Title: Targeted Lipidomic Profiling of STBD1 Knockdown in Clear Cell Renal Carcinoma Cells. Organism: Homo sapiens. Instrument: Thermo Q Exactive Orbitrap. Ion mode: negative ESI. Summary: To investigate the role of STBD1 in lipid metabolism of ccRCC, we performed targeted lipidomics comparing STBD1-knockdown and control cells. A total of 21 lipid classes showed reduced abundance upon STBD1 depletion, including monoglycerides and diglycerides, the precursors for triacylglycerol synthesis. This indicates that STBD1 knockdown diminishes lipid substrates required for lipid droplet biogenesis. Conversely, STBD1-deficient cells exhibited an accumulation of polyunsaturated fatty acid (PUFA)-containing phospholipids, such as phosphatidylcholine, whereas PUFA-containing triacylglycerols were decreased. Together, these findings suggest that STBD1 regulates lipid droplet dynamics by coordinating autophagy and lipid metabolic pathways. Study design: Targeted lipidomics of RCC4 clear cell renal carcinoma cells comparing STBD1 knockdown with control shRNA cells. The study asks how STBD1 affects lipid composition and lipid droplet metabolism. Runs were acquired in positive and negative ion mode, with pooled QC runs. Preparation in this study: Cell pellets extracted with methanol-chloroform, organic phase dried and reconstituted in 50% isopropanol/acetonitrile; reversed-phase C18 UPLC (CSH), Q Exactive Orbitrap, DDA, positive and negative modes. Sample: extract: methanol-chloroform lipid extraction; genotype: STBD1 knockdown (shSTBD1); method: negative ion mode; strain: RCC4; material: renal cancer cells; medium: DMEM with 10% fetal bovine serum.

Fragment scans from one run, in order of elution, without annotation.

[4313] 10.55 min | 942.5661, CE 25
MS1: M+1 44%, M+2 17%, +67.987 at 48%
112.9843 | 100
128.9306 | 3
165.0519 | 3
180.9725 | 4
546.1224 | 3
780.3187 | 3

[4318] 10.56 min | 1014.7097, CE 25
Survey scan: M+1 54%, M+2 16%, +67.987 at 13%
89.0228 | 90
101.0226 | 46
113.0228 | 47
115.9195 | 18
119.0340 | 22
143.0337 | 38
158.9769 | 55
161.0450 | 22
179.0559 | 38
624.9274 | 18
644.5931 | 27
771.9501 | 16
966.5898 | 19
968.7068 | 100

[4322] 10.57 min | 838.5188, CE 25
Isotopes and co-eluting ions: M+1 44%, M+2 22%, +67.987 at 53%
140.0668 | 11
152.9937 | 15
253.2170 | 14
255.2324 | 21
281.2486 | 95
303.2343 | 13
311.2955 | 21
365.8308 | 13
438.2965 | 14
574.3166 | 14
702.5416 | 100
787.8807 | 14
793.3174 | 15

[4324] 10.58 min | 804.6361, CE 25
91.0805 | 3
168.0424 | 10
255.2072 | 5
255.2328 | 57
269.2487 | 5
281.2484 | 100
282.2513 | 3
283.2631 | 4
307.1392 | 3
329.2473 | 3
357.2811 | 7
419.3943 | 2
463.7682 | 3
480.3084 | 3
543.6788 | 3
744.5773 | 45

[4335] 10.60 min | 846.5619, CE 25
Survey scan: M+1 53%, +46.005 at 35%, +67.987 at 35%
281.2477 | 9
285.2584 | 6
329.2489 | 100
329.4105 | 4
357.2820 | 5
460.2465 | 5
466.3312 | 13
621.5612 | 5
680.4296 | 6
717.4969 | 6
745.6093 | 5
778.5790 | 41

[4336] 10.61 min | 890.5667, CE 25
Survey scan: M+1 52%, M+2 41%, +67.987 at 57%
102.9555 | 100
150.9758 | 4
164.0064 | 4
165.9700 | 4
188.8019 | 4
304.2372 | 4
334.8171 | 4
411.3179 | 4
548.9165 | 4
581.1131 | 9

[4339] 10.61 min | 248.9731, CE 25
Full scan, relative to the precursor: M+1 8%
248.9193 | 1
248.9731 | 100
249.0158 | 1
249.0264 | 1

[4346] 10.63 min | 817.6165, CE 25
78.9578 | 41
152.9949 | 70
279.2330 | 60
280.2375 | 48
281.2486 | 100
282.2530 | 45
283.2642 | 18
284.2668 | 13
307.2658 | 11
308.2665 | 14
309.2788 | 15
311.2966 | 53
312.2993 | 44
381.6921 | 9
417.2390 | 10
419.2582 | 9
420.2590 | 12
447.2888 | 32
448.2899 | 26
465.3008 | 12
730.5478 | 78
757.5910 | 87

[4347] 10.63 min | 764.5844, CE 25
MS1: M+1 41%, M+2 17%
92.8869 | 5
215.9158 | 5
227.2009 | 7
255.2073 | 8
255.2329 | 100
331.2653 | 36
466.3289 | 10
581.0464 | 8
581.1263 | 10
704.5614 | 41

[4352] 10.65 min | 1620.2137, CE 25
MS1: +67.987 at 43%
80.9759 | 3
85.8446 | 4
90.1406 | 2
95.4618 | 2
97.4766 | 11
123.1726 | 3
161.4921 | 2
164.9569 | 3
167.6218 | 3
181.3020 | 3
213.0311 | 2
218.1649 | 2
236.7642 | 3
255.2321 | 6
281.2248 | 2
281.2485 | 100
283.2640 | 34
309.2803 | 4
508.3416 | 9
631.1208 | 3
670.5933 | 3
772.5865 | 71

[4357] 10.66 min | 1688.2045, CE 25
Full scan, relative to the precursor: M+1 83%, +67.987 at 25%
97.4794 | 28
99.1019 | 6
112.9844 | 100
138.1947 | 5
200.1980 | 5
241.7365 | 6
241.7655 | 5
333.8553 | 6
772.5800 | 6

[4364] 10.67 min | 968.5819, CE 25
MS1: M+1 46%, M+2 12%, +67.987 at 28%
112.9844 | 100
180.9726 | 6

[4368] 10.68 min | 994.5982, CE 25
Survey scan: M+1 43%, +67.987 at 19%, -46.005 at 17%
112.9844 | 100
120.9602 | 5
206.9708 | 4
346.2911 | 4
377.9608 | 4

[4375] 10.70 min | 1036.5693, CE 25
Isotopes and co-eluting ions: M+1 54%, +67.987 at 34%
112.9844 | 100
180.9725 | 6
200.0763 | 2
248.9612 | 4
271.0086 | 2
315.1212 | 2
364.7757 | 2

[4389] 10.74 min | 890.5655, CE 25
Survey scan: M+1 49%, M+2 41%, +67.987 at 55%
102.9555 | 100
121.9321 | 3
216.2430 | 4
278.2674 | 3
281.2489 | 4
358.2786 | 4
807.2531 | 4

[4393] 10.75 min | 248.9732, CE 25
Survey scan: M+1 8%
112.9843 | 1
248.9731 | 100

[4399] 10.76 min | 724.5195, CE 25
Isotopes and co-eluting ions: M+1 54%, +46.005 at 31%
100.9317 | 30
115.9197 | 79
158.9750 | 100
293.9662 | 11
305.2468 | 13
408.6945 | 10

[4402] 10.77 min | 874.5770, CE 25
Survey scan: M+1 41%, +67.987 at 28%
112.9844 | 100
133.9364 | 7
141.8698 | 7
147.0819 | 7
280.2675 | 7
281.2457 | 7
342.8243 | 8
581.0555 | 17
581.1321 | 10
710.4302 | 7

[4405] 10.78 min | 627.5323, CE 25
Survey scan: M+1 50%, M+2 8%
79.0438 | 65
167.8418 | 94
179.8353 | 100
190.1973 | 80

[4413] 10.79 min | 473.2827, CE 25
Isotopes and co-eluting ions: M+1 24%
84.3533 | 5
159.7406 | 6
171.5235 | 4
473.2821 | 100

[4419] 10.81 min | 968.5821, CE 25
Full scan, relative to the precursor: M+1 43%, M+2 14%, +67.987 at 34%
112.9844 | 100
180.9725 | 5

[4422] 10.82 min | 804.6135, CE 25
78.9578 | 2
115.9776 | 2
151.8255 | 2
168.0422 | 3
255.2331 | 48
267.2326 | 13
269.2502 | 3
281.2486 | 100
283.2631 | 5
295.2650 | 12
373.1115 | 2
479.3063 | 3
480.3471 | 5
484.8486 | 3
611.6752 | 3
665.7275 | 3
744.5787 | 42
792.0463 | 3

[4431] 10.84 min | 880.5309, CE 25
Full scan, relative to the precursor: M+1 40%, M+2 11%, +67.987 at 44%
112.9840 | 8
140.0111 | 3
255.2334 | 7
281.2487 | 100
281.2799 | 5
283.2642 | 35
309.2789 | 3
401.7009 | 2
480.3098 | 5
744.5546 | 63
812.5441 | 7
870.0711 | 3

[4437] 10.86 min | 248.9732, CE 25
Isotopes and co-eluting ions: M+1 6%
112.9844 | 1
248.9731 | 100

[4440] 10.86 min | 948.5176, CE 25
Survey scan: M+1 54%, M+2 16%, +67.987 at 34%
112.9845 | 40
131.8489 | 3
185.8764 | 3
187.0323 | 4
281.2191 | 7
281.2486 | 100
283.2650 | 36
293.2932 | 4
305.2482 | 4
480.3073 | 4
744.5565 | 72
812.5425 | 13

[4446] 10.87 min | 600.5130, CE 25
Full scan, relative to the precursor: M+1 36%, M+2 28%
133.1085 | 60
207.7785 | 56
281.1619 | 72
581.0418 | 100
581.1169 | 68

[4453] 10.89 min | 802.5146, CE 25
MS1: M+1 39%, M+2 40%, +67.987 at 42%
89.0225 | 4
101.0226 | 7
119.0334 | 3
140.0105 | 4
220.8711 | 3
267.2311 | 3
279.2311 | 3
281.2486 | 100
281.2797 | 5
283.2642 | 34
315.9290 | 2
339.2064 | 4
355.2629 | 12
382.8575 | 3
480.3078 | 5
592.5620 | 5
593.5777 | 3
594.5728 | 7
744.5534 | 27
756.6297 | 14
802.5104 | 26

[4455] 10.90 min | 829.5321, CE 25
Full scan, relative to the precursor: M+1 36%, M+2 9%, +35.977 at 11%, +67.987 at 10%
168.0421 | 7
200.2410 | 5
230.2042 | 11
275.2548 | 5
281.2487 | 100
282.2523 | 11
283.2632 | 26
355.9315 | 6
645.1974 | 5
654.0255 | 6
744.5530 | 23
745.5613 | 9
769.6202 | 19
829.5285 | 27

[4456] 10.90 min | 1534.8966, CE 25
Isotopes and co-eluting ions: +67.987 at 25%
80.3407 | 20
81.8329 | 21
86.8551 | 21
87.0069 | 29
89.3674 | 23
94.6535 | 24
96.6937 | 26
97.4804 | 100
98.7828 | 24
108.2803 | 25
110.1459 | 22
111.7695 | 21
113.6040 | 27
120.7515 | 22
127.1468 | 21
142.0482 | 21
201.5127 | 21
281.2489 | 44
282.2532 | 32
290.0875 | 76
355.6866 | 22
797.6746 | 25

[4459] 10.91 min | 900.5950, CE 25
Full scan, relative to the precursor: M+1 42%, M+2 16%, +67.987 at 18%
84.0515 | 4
106.9510 | 3
112.9845 | 100
230.8380 | 4
529.3709 | 4
623.8369 | 5
709.8851 | 5
